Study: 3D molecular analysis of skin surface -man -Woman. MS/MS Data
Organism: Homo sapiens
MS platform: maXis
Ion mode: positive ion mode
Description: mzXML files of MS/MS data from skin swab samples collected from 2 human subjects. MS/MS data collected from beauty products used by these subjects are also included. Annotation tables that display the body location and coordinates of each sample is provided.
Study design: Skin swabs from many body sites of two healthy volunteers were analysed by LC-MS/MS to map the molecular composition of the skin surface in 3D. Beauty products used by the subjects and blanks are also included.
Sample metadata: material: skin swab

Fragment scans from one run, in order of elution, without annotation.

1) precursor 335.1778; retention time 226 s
{"MZ": [129.069,145.090,167.086,181.045,196.052,211.077,217.123,221.053,224.082,225.141,230.068,233.094,249.110,259.145,265.026,271.132,273.043,290.152,297.206,299.182,316.105,317.107,317.174,331.033,331.203,333.086,333.148,335.182],
 "abundance": [0.69,0.78,0.85,0.70,0.55,0.78,0.54,0.54,0.72,0.57,0.52,0.57,0.63,0.52,0.66,0.61,0.55,0.66,0.54,0.66,0.87,0.58,0.58,0.58,0.73,0.52,0.63,1.00]}

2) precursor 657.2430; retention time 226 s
{"MZ": [107.052,139.050,140.050,141.090,153.058,171.079,181.049,182.052,204.072,237.147,266.080,279.139,283.151,298.102,298.160,307.093,318.235,325.103,325.193,339.140,343.098,344.101,382.189,433.178,438.175,449.146,501.155,619.380],
 "abundance": [0.22,0.21,0.19,0.22,0.24,0.22,1.00,0.33,0.22,0.19,0.20,0.65,0.19,0.26,0.26,0.19,0.19,0.19,0.19,0.20,0.20,0.19,0.20,0.20,0.20,0.23,0.24,0.33]}

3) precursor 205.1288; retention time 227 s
{"MZ": [107.083,112.076,130.827,145.021,147.118,149.058,179.119,184.000,203.146,205.131],
 "abundance": [0.27,0.27,0.22,0.22,0.27,0.31,0.22,0.19,0.25,1.00]}

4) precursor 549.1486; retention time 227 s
{"MZ": [105.072,111.977,137.057,149.063,182.059,191.037,213.045,219.104,221.074,228.137,232.945,235.128,253.153,265.058,267.943,318.168,337.107,337.208,341.159,367.202,406.654,410.133,430.122,461.326,526.975,546.791,547.219,547.335],
 "abundance": [0.17,0.17,0.18,0.18,0.19,0.17,0.19,0.17,0.17,0.17,0.16,0.21,0.17,0.20,0.21,0.16,1.00,0.21,0.19,0.17,0.17,0.17,0.19,0.17,0.26,0.18,0.17,0.19]}

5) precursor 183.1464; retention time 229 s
{"MZ": [101.021,118.082,121.099,129.024,141.955,144.951,155.071,156.139,157.145,157.975,159.967,163.025,165.093,167.117,181.052,183.149],
 "abundance": [0.19,0.06,0.06,0.21,0.20,0.19,0.22,0.82,0.21,0.28,0.21,0.07,0.21,0.29,0.18,1.00]}

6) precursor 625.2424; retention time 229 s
{"MZ": [85.905,181.046,182.048,199.056,203.067,205.026,209.081,211.071,233.080,250.305,263.091,265.146,266.145,313.087,325.207,343.103,344.093,351.164,353.241,388.122,405.086,409.190,431.196,471.159,514.661,528.625,591.226,623.245],
 "abundance": [0.30,1.00,0.23,0.24,0.24,0.25,0.26,0.23,0.27,0.30,0.32,0.47,0.23,0.26,0.30,0.68,0.23,0.23,0.23,0.27,0.26,0.24,0.25,0.25,0.23,0.27,0.35,0.24]}

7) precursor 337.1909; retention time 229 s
{"MZ": [105.067,105.963,151.111,167.068,195.064,199.059,203.138,209.078,211.109,225.156,230.065,231.065,233.091,252.049,272.136,277.100,277.210,290.132,295.038,296.150,301.182,303.157,307.097,311.082,321.207,325.250,335.186,337.195],
 "abundance": [0.29,0.20,0.17,0.19,0.16,0.21,0.26,0.13,0.19,0.20,0.22,0.21,0.19,0.20,0.19,0.20,0.23,0.15,0.23,0.22,0.21,0.19,0.17,0.27,0.27,0.28,0.44,1.00]}

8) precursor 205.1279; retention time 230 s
{"MZ": [98.902,128.947,146.080,177.135,178.119,179.130,185.044,196.136,203.172],
 "abundance": [0.59,0.57,0.57,0.59,1.00,0.62,0.64,0.64,0.66]}

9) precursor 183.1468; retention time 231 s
{"MZ": [114.004,123.082,136.156,141.960,145.102,145.928,149.124,150.064,151.112,153.807,156.140,156.901,157.142,158.138,159.969,179.978,181.050,181.118],
 "abundance": [0.19,0.13,0.26,0.20,0.16,0.19,0.20,0.31,0.24,0.15,1.00,0.09,0.18,0.15,0.19,0.20,0.20,0.10]}

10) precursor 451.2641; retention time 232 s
{"MZ": [80.103,163.109,168.073,183.035,192.079,203.109,233.082,235.098,237.043,241.102,251.162,266.142,267.107,281.139,285.143,329.094,352.176,358.170,392.216,395.236,411.136,416.104,422.180,435.225,435.276,447.693,449.254,451.260],
 "abundance": [0.27,0.24,0.32,0.29,0.24,0.25,0.24,0.23,0.33,0.34,0.23,0.23,0.28,0.30,0.29,0.24,0.28,0.28,0.23,0.27,0.31,0.23,0.29,0.24,0.32,0.25,0.68,1.00]}

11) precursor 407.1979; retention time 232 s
{"MZ": [125.105,132.090,144.045,155.047,179.066,190.188,205.134,207.071,208.092,213.982,224.082,226.089,237.080,245.155,281.184,298.841,309.197,314.169,337.101,339.235,357.124,358.042,361.161,365.077,389.146,390.180,391.207,405.191],
 "abundance": [0.57,0.51,0.51,0.78,0.49,0.74,0.50,0.56,0.58,0.74,0.57,0.56,0.57,0.65,0.51,0.57,0.53,0.78,0.50,0.53,0.56,0.50,0.51,0.54,0.79,0.60,0.57,1.00]}

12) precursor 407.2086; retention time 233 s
{"MZ": [105.992,109.023,121.027,135.075,143.107,197.082,207.066,220.039,231.126,232.168,233.076,245.966,249.163,263.121,265.155,284.149,309.214,316.204,337.193,359.071,359.154,363.201,379.051,389.178,390.195,391.234,396.182,407.208],
 "abundance": [0.19,0.20,0.17,0.16,0.19,0.22,0.18,0.16,0.25,0.16,0.20,0.19,0.16,0.24,0.18,0.25,0.20,0.22,0.19,0.18,0.18,0.17,0.16,0.16,0.19,0.17,0.22,1.00]}

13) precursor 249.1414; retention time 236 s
{"MZ": [83.071,89.978,135.004,171.100,189.089,202.897,205.140,206.073,213.054,214.043,216.060,218.113,218.139,230.020,247.094,247.116,249.145],
 "abundance": [0.11,0.10,0.10,0.09,0.15,0.13,0.13,0.05,0.03,0.17,0.11,0.09,0.03,0.03,0.14,0.07,1.00]}

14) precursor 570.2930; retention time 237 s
{"MZ": [128.990,159.077,166.063,184.071,212.067,218.010,249.148,253.077,267.129,281.084,289.752,313.111,315.122,331.138,331.696,350.110,357.229,363.182,367.172,385.144,458.146,480.279,501.124,514.088,538.293,539.531,567.320,568.345],
 "abundance": [0.75,0.92,0.84,1.00,0.83,0.70,0.64,0.77,0.80,0.73,0.89,0.92,0.78,0.64,0.84,0.64,0.75,0.62,0.69,0.69,0.70,0.64,0.95,0.80,0.73,0.73,0.62,0.66]}

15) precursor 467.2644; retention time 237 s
{"MZ": [107.083,163.076,164.049,179.072,191.032,221.115,254.070,289.241,301.099,321.160,323.229,327.249,330.190,335.190,351.169,356.233,364.256,374.054,405.058,409.219,417.270,419.139,421.217,433.083,433.128,452.235,464.225,465.242],
 "abundance": [0.29,0.23,0.35,0.25,0.27,0.30,0.24,0.26,0.23,0.24,0.27,0.24,0.30,0.48,0.24,0.29,0.25,0.31,0.25,0.30,0.28,0.24,0.25,0.36,0.25,0.24,0.26,1.00]}

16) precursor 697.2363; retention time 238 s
{"MZ": [170.996,207.006,277.064,309.207,323.149,325.089,336.148,351.182,351.229,387.213,420.897,432.755,438.267,502.247,516.134,518.819,539.934,539.989,557.148,589.703,601.369,607.118,620.555,641.338,642.195,681.422,685.423,695.223],
 "abundance": [0.63,0.64,0.60,0.69,0.90,0.77,0.73,0.81,0.63,0.61,0.63,0.77,0.59,0.59,0.61,0.66,1.00,0.67,0.59,0.70,0.76,0.64,0.66,0.73,0.64,0.77,0.84,0.80]}

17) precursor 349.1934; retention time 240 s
{"MZ": [95.052,106.953,111.046,112.993,119.053,121.024,167.063,212.134,223.094,233.794,248.175,250.148,262.172,265.107,266.990,275.202,277.173,293.140,309.228,315.193,324.085,326.670,333.097,333.221,334.217,347.148,347.183,349.198],
 "abundance": [0.29,0.26,0.39,0.33,0.29,0.40,0.33,0.29,0.22,0.21,0.28,0.26,0.36,0.29,0.23,0.42,0.25,0.22,0.37,0.29,0.28,0.39,0.35,0.33,0.35,0.30,0.71,1.00]}

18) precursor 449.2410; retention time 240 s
{"MZ": [87.995,139.076,157.051,164.077,179.090,186.999,213.121,221.083,227.095,236.100,249.152,265.158,290.095,294.238,299.089,299.192,303.154,316.232,341.725,351.124,362.094,407.264,411.247,414.202,433.250,441.202,447.230,447.318],
 "abundance": [0.67,0.65,0.60,0.54,0.55,0.55,0.59,0.63,0.52,0.48,0.91,0.59,0.51,0.59,0.49,0.52,0.56,0.51,0.53,0.59,0.49,0.49,0.51,0.54,1.00,0.60,0.92,0.53]}

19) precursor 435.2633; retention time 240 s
{"MZ": [123.043,173.813,205.083,209.064,210.084,227.092,251.128,261.107,283.086,293.102,307.168,309.179,311.054,331.186,336.194,341.096,355.140,378.095,389.822,414.312,415.217,416.251,417.212,419.065,421.252,424.231,433.138,433.217],
 "abundance": [0.33,0.33,0.27,0.31,0.27,0.30,0.30,0.28,0.28,0.31,0.42,0.30,0.28,0.28,0.27,0.27,0.27,0.29,0.27,0.30,0.30,0.31,0.34,0.33,0.33,0.31,0.33,1.00]}

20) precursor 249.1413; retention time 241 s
{"MZ": [105.068,113.014,121.022,123.041,131.085,134.170,134.999,135.053,150.877,159.081,174.068,181.018,182.115,188.037,203.058,207.132,207.920,209.121,213.758,229.070,231.168,238.110,238.147,239.110,239.165,245.080,247.057,247.122],
 "abundance": [0.78,0.75,0.84,0.62,0.82,0.45,0.33,0.58,0.67,0.80,0.93,0.87,0.67,0.80,0.60,0.35,0.78,0.45,0.58,0.82,0.73,0.80,0.89,1.00,0.78,0.44,0.35,0.87]}

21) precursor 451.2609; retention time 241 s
{"MZ": [123.076,169.104,199.096,202.104,207.080,227.062,227.119,251.112,253.144,265.146,293.140,301.313,303.130,307.198,325.854,345.096,349.157,356.981,360.143,391.187,402.119,410.117,413.219,418.222,433.671,435.274,449.213,449.261],
 "abundance": [0.53,0.48,0.51,0.46,0.37,0.47,0.37,0.36,0.42,0.40,0.50,0.43,0.43,0.39,0.45,0.56,0.55,0.39,0.43,0.38,0.50,0.45,0.45,0.50,0.38,0.43,0.75,1.00]}

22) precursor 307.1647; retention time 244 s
{"MZ": [97.067,107.049,110.977,113.145,121.108,128.065,131.050,133.069,149.090,158.067,160.091,168.068,171.100,172.086,173.087,183.113,186.145,193.092,201.125,211.144,220.060,227.035,245.027,249.138,279.132,282.052,291.119,305.142],
 "abundance": [0.66,0.98,0.40,0.38,0.46,0.42,1.00,0.53,0.38,0.52,0.49,0.40,0.44,0.42,0.40,0.41,0.45,0.60,0.44,0.41,0.41,0.46,0.51,0.47,0.61,0.44,0.80,0.81]}

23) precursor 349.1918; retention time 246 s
{"MZ": [93.070,117.890,127.080,183.100,211.043,211.063,211.104,217.159,221.110,235.123,237.120,240.120,243.802,251.191,254.794,263.812,273.169,286.075,287.200,311.258,319.149,332.194,333.199,334.094,347.158],
 "abundance": [0.70,0.63,0.92,0.68,0.90,0.67,0.68,0.68,0.77,0.60,0.42,0.57,0.48,0.35,0.55,0.78,0.33,0.50,0.33,0.40,0.50,0.75,0.22,0.73,1.00]}

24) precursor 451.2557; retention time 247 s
{"MZ": [123.083,142.095,145.102,155.091,173.142,179.965,183.186,209.101,217.173,228.158,251.134,256.082,263.124,291.143,300.016,321.125,324.150,324.239,333.232,337.171,348.102,394.960,406.791,414.179,433.246,434.272,449.224,449.252],
 "abundance": [0.37,0.30,0.37,0.34,0.34,0.32,0.42,0.36,0.38,0.38,0.32,0.30,0.30,0.30,0.41,0.34,0.30,0.47,0.30,0.42,0.36,0.43,0.36,0.33,0.34,0.41,1.00,0.67]}

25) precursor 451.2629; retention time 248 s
{"MZ": [113.097,159.078,162.064,209.119,223.091,229.052,241.155,243.050,246.153,268.048,270.088,299.155,321.328,322.146,323.218,331.113,339.155,361.016,386.700,394.082,411.889,413.207,417.283,425.220,431.227,431.270,449.251,451.261],
 "abundance": [0.26,0.20,0.17,0.24,0.22,0.18,0.21,0.17,0.23,0.18,0.25,0.19,0.17,0.18,0.17,0.19,0.20,0.19,0.22,0.20,0.21,0.19,0.17,0.20,0.19,0.21,0.69,1.00]}

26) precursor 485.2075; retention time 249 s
{"MZ": [123.042,128.078,143.103,187.075,199.852,208.101,219.090,227.152,248.118,259.184,287.092,315.133,327.188,341.221,349.213,379.179,402.187,421.236,441.149,442.155,442.704,452.807,466.204,469.174,471.220,483.197,483.316,485.213],
 "abundance": [0.11,0.09,0.10,0.12,0.10,0.12,0.13,0.11,0.12,0.10,0.09,0.15,0.10,0.13,0.10,0.11,0.10,0.12,0.17,0.15,0.11,0.10,0.10,0.10,0.10,0.09,0.11,1.00]}

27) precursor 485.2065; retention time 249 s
{"MZ": [107.054,123.036,131.087,139.114,197.118,245.136,247.088,283.177,286.000,309.120,335.200,341.067,364.184,374.173,387.158,406.205,427.097,433.837,434.144,440.236,441.161,446.203,453.269,465.143,482.196,482.734,483.204,483.351],
 "abundance": [0.55,0.58,0.51,0.53,0.53,0.54,0.53,0.49,0.61,0.59,0.48,0.61,0.58,0.56,0.60,0.74,0.49,0.64,0.67,0.48,0.86,0.58,0.61,0.49,0.53,0.49,1.00,0.54]}

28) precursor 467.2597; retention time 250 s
{"MZ": [95.087,137.056,171.105,179.066,208.170,216.151,238.098,249.091,269.144,275.126,280.107,319.070,331.023,339.111,366.292,380.056,380.145,388.134,389.229,391.163,398.190,409.166,416.259,447.268,450.210,451.131,465.251,467.261],
 "abundance": [0.17,0.17,0.21,0.18,0.20,0.17,0.17,0.17,0.17,0.16,0.23,0.16,0.18,0.41,0.23,0.19,0.17,0.19,0.17,0.18,0.20,0.26,0.18,0.19,0.19,0.16,0.81,1.00]}

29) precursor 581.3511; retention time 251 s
{"MZ": [147.043,157.046,174.104,192.070,247.141,249.113,272.107,277.176,283.093,291.082,297.113,309.098,327.134,329.178,337.103,357.131,366.143,388.160,392.136,403.110,425.158,508.179,544.680,554.305,578.284,579.182,579.292,579.343],
 "abundance": [0.40,0.39,0.43,0.42,0.49,0.38,0.41,0.51,0.50,0.47,0.38,0.44,0.43,0.40,0.70,0.40,0.52,0.45,0.39,0.49,0.47,0.39,0.50,0.51,0.68,0.45,0.53,1.00]}

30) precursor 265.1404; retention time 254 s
{"MZ": [113.065,147.074,149.097,151.109,165.928,173.134,179.104,185.085,185.188,187.086,191.065,192.073,203.055,206.093,207.100,208.109,210.038,217.088,221.163,231.136,237.153,246.113,247.132,247.179,255.140,263.082,263.121,265.138],
 "abundance": [0.65,0.54,0.62,0.52,0.52,0.52,0.66,0.52,0.52,0.68,0.66,0.58,0.58,0.51,0.81,0.52,0.80,1.00,0.68,0.58,0.77,0.57,0.57,0.65,0.59,0.85,0.81,0.63]}
